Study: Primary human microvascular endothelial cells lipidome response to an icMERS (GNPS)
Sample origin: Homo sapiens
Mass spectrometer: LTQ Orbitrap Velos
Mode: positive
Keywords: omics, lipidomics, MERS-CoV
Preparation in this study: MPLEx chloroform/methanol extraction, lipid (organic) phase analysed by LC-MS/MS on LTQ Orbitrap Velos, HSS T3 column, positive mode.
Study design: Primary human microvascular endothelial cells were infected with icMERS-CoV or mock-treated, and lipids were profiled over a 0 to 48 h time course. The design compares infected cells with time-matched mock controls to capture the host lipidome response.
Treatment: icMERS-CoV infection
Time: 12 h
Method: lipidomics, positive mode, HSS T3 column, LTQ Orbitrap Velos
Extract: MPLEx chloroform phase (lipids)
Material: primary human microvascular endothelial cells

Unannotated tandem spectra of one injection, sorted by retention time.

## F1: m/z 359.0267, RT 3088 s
91.0541 / 100%;
103.1178 / 75%;
191.1798 / 99%;
290.8785 / 89%;
355.2771 / 84%

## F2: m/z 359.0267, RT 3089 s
104.0100 / 4%;
107.1270 / 6%;
111.0411 / 5%;
120.0488 / 6%;
123.1125 / 14%;
127.0451 / 15%;
135.1675 / 17%;
145.1476 / 10%;
161.0287 / 6%;
163.2101 / 7%;
189.1722 / 4%;
191.1360 / 65%;
249.2743 / 6%;
265.2245 / 6%;
289.2479 / 10%;
301.1375 / 21%;
302.3686 / 7%;
303.1509 / 18%;
305.3500 / 14%;
313.2961 / 14%;
314.3459 / 5%;
323.0599 / 7%;
329.9890 / 9%;
341.4236 / 100%;
342.1638 / 58%;
342.9054 / 12%

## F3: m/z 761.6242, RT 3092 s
184.0233 / 100%;
185.0764 / 16%;
283.2309 / 7%;
309.2663 / 4%;
483.3826 / 4%;
575.7785 / 4%;
576.5529 / 43%;
701.6675 / 5%;
702.6119 / 7%;
703.5986 / 20%;
725.7737 / 4%;
726.5433 / 4%;
743.6359 / 21%;
744.6181 / 10%

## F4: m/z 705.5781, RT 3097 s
184.0727 / 100%;
185.0762 / 28%;
186.0769 / 11%

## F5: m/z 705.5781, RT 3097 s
184.0828 / 100%;
185.0589 / 18%;
186.0693 / 7%;
687.6343 / 10%

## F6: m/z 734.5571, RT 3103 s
184.0235 / 100%;
185.0338 / 25%;
186.0422 / 10%

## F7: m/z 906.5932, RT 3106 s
231.1583 / 13%;
269.3152 / 14%;
297.2922 / 22%;
309.3382 / 50%;
310.2543 / 14%;
355.1967 / 17%;
356.4209 / 13%;
416.2874 / 15%;
613.6588 / 37%;
627.5685 / 35%;
629.6049 / 32%;
674.4342 / 12%;
694.6684 / 17%;
721.6470 / 22%;
728.6335 / 13%;
786.1262 / 13%;
804.4648 / 21%;
830.5524 / 29%;
846.7510 / 24%;
847.7581 / 50%;
848.6395 / 30%;
861.6242 / 24%;
870.8489 / 18%;
871.8431 / 39%;
876.6832 / 44%;
888.5576 / 100%;
889.4018 / 72%;
890.0266 / 20%

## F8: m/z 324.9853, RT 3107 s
81.0316 / 5%;
109.1210 / 8%;
111.1498 / 4%;
123.1267 / 7%;
137.1743 / 5%;
141.1310 / 4%;
181.2173 / 4%;
213.2172 / 6%;
265.2515 / 8%;
267.1367 / 11%;
267.9531 / 6%;
269.2248 / 8%;
279.2298 / 12%;
280.2087 / 11%;
289.3597 / 32%;
293.3297 / 15%;
307.2434 / 100%

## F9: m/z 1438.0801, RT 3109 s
706.6009 / 96%;
707.5577 / 5%;
720.6180 / 14%;
731.8279 / 6%;
732.6313 / 100%;
746.6358 / 15%;
889.6578 / 6%;
915.6467 / 8%;
1379.0846 / 5%

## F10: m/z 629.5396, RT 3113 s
270.3374 / 4%;
271.2912 / 6%;
340.6938 / 4%;
341.3545 / 100%;
342.3438 / 66%;
343.3288 / 39%;
345.3785 / 6%;
611.6232 / 19%;
612.5261 / 11%

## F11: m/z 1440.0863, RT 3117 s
706.7098 / 79%;
707.6383 / 91%;
708.6042 / 18%;
720.6453 / 11%;
721.6678 / 12%;
732.6740 / 82%;
733.6248 / 100%;
734.6194 / 22%;
746.6862 / 12%;
747.6835 / 15%;
889.7217 / 5%;
890.7212 / 6%;
915.7682 / 4%;
916.7795 / 6%;
1380.0985 / 7%

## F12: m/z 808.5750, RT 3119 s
184.0360 / 100%;
185.0335 / 14%;
227.1628 / 19%;
255.2289 / 19%;
283.2284 / 34%

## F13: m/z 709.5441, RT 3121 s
184.0728 / 100%;
185.0764 / 36%;
186.0770 / 30%

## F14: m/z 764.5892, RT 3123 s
184.0649 / 22%;
579.6029 / 23%;
623.5824 / 100%;
706.6088 / 85%

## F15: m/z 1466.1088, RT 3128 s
732.6169 / 62%;
733.5985 / 100%;
734.5555 / 54%;
746.5874 / 8%;
747.5967 / 16%;
748.5839 / 8%;
916.6787 / 6%;
917.6820 / 4%;
1407.0919 / 5%

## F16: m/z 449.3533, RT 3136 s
85.1054 / 24%;
86.1163 / 8%;
99.0556 / 18%;
100.0994 / 8%;
109.1439 / 5%;
125.1479 / 4%;
137.1637 / 5%;
141.0669 / 62%;
142.1235 / 44%;
143.1350 / 9%;
149.0835 / 6%;
150.1172 / 5%;
151.0833 / 5%;
165.1586 / 6%;
289.1589 / 26%;
290.1671 / 62%;
291.1567 / 73%;
307.2075 / 5%;
308.1728 / 16%;
309.1989 / 27%;
337.3724 / 5%;
373.3932 / 7%;
391.3463 / 16%;
393.3542 / 5%;
413.3935 / 16%;
431.3808 / 100%;
432.2151 / 5%;
433.1217 / 8%

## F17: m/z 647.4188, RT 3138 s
479.2329 / 11%;
535.2953 / 68%;
591.3576 / 100%;
647.4199 / 78%

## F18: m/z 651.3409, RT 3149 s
295.2677 / 62%;
321.9975 / 35%;
595.3959 / 7%;
632.4833 / 6%;
634.1817 / 100%

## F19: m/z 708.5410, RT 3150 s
184.0729 / 100%;
185.0764 / 26%;
186.0771 / 12%

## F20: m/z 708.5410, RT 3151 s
184.0627 / 100%;
185.0348 / 31%;
186.0818 / 13%;
354.3748 / 7%;
355.3717 / 7%;
652.4030 / 12%;
662.4935 / 12%;
690.5635 / 6%

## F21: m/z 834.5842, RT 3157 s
184.0469 / 100%;
185.0432 / 24%;
186.1321 / 9%;
227.1873 / 14%;
309.3056 / 27%;
649.6410 / 18%;
747.6454 / 7%

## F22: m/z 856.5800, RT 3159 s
184.0330 / 100%;
308.1741 / 6%;
671.6992 / 5%;
673.5205 / 7%;
769.6088 / 5%;
776.5143 / 5%;
796.6122 / 7%;
797.6743 / 20%;
822.7621 / 6%;
838.6844 / 21%

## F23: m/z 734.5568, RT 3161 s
184.0861 / 100%;
185.0730 / 26%;
186.0553 / 10%

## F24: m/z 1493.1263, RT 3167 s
98.9836 / 5%;
124.9993 / 13%;
184.0727 / 100%;
185.0762 / 17%;
186.0770 / 6%

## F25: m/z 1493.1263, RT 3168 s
732.6351 / 44%;
733.6384 / 91%;
734.6135 / 96%;
735.6400 / 36%;
746.6229 / 7%;
747.6476 / 14%;
748.6381 / 16%;
749.6766 / 5%;
758.6622 / 40%;
759.6458 / 96%;
760.6493 / 100%;
761.6440 / 46%;
772.7979 / 5%;
773.6641 / 13%;
774.7264 / 14%;
775.6819 / 8%;
917.7217 / 7%;
943.7373 / 7%;
944.7963 / 4%;
1434.1412 / 13%

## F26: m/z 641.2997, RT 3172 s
267.2458 / 43%;
340.0118 / 19%;
622.8337 / 5%;
624.1992 / 100%

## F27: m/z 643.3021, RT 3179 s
267.2581 / 25%;
268.2715 / 11%;
340.0770 / 6%;
341.9882 / 10%;
626.1873 / 100%

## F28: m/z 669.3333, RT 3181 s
255.2772 / 24%;
256.2526 / 5%;
295.2842 / 29%;
340.0107 / 19%;
538.6872 / 4%;
544.5930 / 25%;
545.6075 / 36%;
613.4791 / 10%;
650.5530 / 16%;
652.0145 / 100%;
660.8055 / 5%

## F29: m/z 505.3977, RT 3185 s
179.1664 / 5%;
392.4843 / 12%;
447.5162 / 7%;
449.4335 / 35%;
487.5035 / 100%;
488.6890 / 6%

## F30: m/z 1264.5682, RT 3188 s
286.2623 / 6%;
307.3462 / 66%;
308.2954 / 42%;
309.2077 / 100%;
310.2897 / 24%;
338.1537 / 9%;
354.3309 / 12%;
373.9250 / 6%;
478.4239 / 7%;
481.5629 / 7%;
576.1600 / 11%;
640.4442 / 7%;
732.6678 / 7%;
781.6161 / 8%;
782.7362 / 39%;
783.6953 / 65%;
854.6263 / 9%;
899.7681 / 17%;
917.0231 / 7%;
940.7392 / 8%;
966.0609 / 13%;
999.9325 / 5%;
1076.7532 / 10%;
1189.9799 / 5%;
1205.8223 / 8%;
1228.1644 / 5%;
1245.5492 / 7%;
1246.9025 / 31%

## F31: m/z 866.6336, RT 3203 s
184.0534 / 18%;
681.6257 / 100%;
734.7737 / 4%;
735.7261 / 5%;
807.7465 / 5%;
808.6659 / 30%;
848.6798 / 5%

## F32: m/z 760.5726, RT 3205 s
184.0873 / 100%;
185.0696 / 27%;
186.0809 / 10%

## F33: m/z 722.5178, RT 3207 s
184.0593 / 57%;
185.0433 / 14%;
186.0276 / 4%;
359.2730 / 30%;
361.3616 / 10%;
362.2712 / 28%;
364.2679 / 100%;
598.6309 / 7%;
662.5071 / 4%;
704.5543 / 22%

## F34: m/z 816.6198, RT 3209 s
184.1460 / 7%;
630.7314 / 6%;
631.6098 / 100%;
675.6025 / 26%;
758.6840 / 25%

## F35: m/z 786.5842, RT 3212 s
184.0728 / 100%;
185.0763 / 21%;
186.0770 / 10%

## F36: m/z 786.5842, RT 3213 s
184.0220 / 100%;
185.0505 / 23%;
186.0419 / 10%;
645.6085 / 4%;
743.5602 / 5%

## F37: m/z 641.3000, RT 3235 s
249.2712 / 5%;
267.2474 / 49%;
340.0087 / 20%;
624.1837 / 100%

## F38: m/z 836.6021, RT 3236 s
184.0643 / 41%;
185.0797 / 11%;
651.6138 / 100%

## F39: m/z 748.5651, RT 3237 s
184.0838 / 100%;
185.0530 / 27%;
186.0606 / 9%;
359.2759 / 17%;
361.3201 / 11%;
362.1954 / 10%;
364.2709 / 7%;
387.4273 / 6%;
388.2797 / 42%;
390.2934 / 78%;
563.6277 / 5%;
607.6383 / 5%;
624.6063 / 6%;
730.6716 / 15%

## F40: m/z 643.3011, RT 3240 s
267.2656 / 24%;
269.2795 / 10%;
341.0084 / 4%;
342.0428 / 10%;
625.3985 / 19%;
626.3224 / 100%

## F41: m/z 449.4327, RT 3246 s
137.0906 / 10%;
141.1316 / 19%;
142.1289 / 13%;
151.1813 / 10%;
169.1080 / 10%;
183.1187 / 9%;
193.1920 / 9%;
197.2136 / 13%;
211.1577 / 14%;
225.1663 / 24%;
239.1761 / 19%;
253.1883 / 20%;
263.2809 / 9%;
267.1994 / 23%;
281.2137 / 27%;
290.2066 / 18%;
291.1726 / 24%;
295.2548 / 23%;
309.2633 / 32%;
323.2981 / 30%;
337.2819 / 14%;
351.3354 / 17%;
365.3597 / 29%;
379.3741 / 18%;
393.3439 / 17%;
403.4481 / 16%;
413.4130 / 10%;
431.4132 / 100%

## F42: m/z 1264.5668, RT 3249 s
309.0703 / 49%;
363.2491 / 29%;
538.3839 / 10%;
556.8525 / 32%;
574.5494 / 14%;
656.5723 / 9%;
686.4319 / 7%;
758.5303 / 17%;
797.1519 / 17%;
808.6561 / 28%;
839.8615 / 6%;
898.7596 / 40%;
957.8121 / 9%;
973.8698 / 31%;
999.9254 / 41%;
1061.1775 / 20%;
1061.8545 / 100%;
1091.9297 / 11%;
1103.0132 / 24%;
1147.1129 / 16%;
1151.8511 / 23%;
1211.0251 / 19%;
1233.2198 / 12%;
1246.7491 / 6%

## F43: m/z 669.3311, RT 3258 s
295.3358 / 66%;
340.1658 / 18%;
433.2383 / 5%;
495.6973 / 5%;
515.6212 / 4%;
524.7397 / 4%;
538.6714 / 6%;
545.6965 / 7%;
609.5966 / 9%;
611.6486 / 9%;
612.6566 / 8%;
613.5107 / 47%;
623.7089 / 6%;
633.6995 / 6%;
650.7058 / 33%;
651.7413 / 100%;
652.4645 / 72%

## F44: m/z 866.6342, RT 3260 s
309.2764 / 4%;
627.5819 / 12%;
681.6388 / 100%;
725.6634 / 4%;
806.6611 / 8%;
807.7762 / 8%;
808.7343 / 29%;
831.5524 / 5%;
848.7418 / 5%

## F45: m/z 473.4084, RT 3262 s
134.9819 / 40%;
135.9890 / 14%;
136.9959 / 12%;
247.0403 / 13%;
248.1241 / 25%;
249.1996 / 18%;
359.2070 / 16%;
360.2806 / 71%;
361.2507 / 100%;
417.2424 / 23%;
455.4886 / 9%

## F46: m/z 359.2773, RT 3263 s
117.0896 / 9%;
123.1629 / 6%;
129.1086 / 4%;
130.9621 / 4%;
134.9625 / 25%;
147.1344 / 6%;
149.1270 / 8%;
157.0484 / 6%;
160.9633 / 5%;
169.2048 / 7%;
173.0652 / 4%;
177.1810 / 5%;
185.1893 / 6%;
191.1500 / 13%;
197.2065 / 7%;
201.1864 / 12%;
217.2032 / 5%;
225.1838 / 6%;
233.2822 / 11%;
247.2607 / 22%;
251.0959 / 12%;
261.1578 / 8%;
263.1299 / 16%;
267.2307 / 22%;
303.1356 / 25%;
341.2590 / 44%;
342.2932 / 17%;
359.2788 / 100%

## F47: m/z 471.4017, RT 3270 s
134.9822 / 34%;
201.0798 / 5%;
247.1252 / 27%;
359.1936 / 100%

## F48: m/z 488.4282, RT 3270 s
159.1143 / 7%;
164.1391 / 7%;
327.2995 / 10%;
350.3435 / 10%;
359.2018 / 12%;
362.3940 / 29%;
373.7385 / 5%;
395.3617 / 15%;
432.4535 / 22%;
443.5284 / 13%;
453.0235 / 4%;
460.6866 / 6%;
461.5381 / 5%;
470.9514 / 100%;
472.4619 / 8%

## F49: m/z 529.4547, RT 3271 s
189.2288 / 10%;
217.2057 / 13%;
220.2186 / 6%;
228.2579 / 6%;
239.0488 / 7%;
365.3239 / 7%;
384.3636 / 5%;
385.4348 / 6%;
413.5015 / 6%;
473.4385 / 12%;
483.5136 / 15%;
501.4382 / 6%;
511.4320 / 100%;
512.5356 / 20%

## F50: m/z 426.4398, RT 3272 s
156.1997 / 8%;
165.2052 / 12%;
178.9759 / 52%;
194.9754 / 17%;
197.1145 / 9%;
246.9956 / 75%;
259.2022 / 82%;
261.1140 / 61%;
263.1460 / 10%;
272.3376 / 10%;
279.1309 / 24%;
286.2933 / 15%;
298.3054 / 9%;
300.3466 / 23%;
301.3346 / 12%;
329.0924 / 77%;
345.0733 / 18%;
347.2214 / 8%;
354.4304 / 16%;
356.3955 / 31%;
366.3713 / 24%;
370.4206 / 31%;
371.3100 / 11%;
380.4014 / 14%;
384.4141 / 9%;
396.4063 / 48%;
408.4224 / 100%;
409.4288 / 77%

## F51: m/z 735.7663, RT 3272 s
184.0729 / 100%;
185.0764 / 7%;
186.0773 / 4%;
361.2727 / 6%;
368.3876 / 84%;
369.3910 / 83%;
387.2889 / 5%
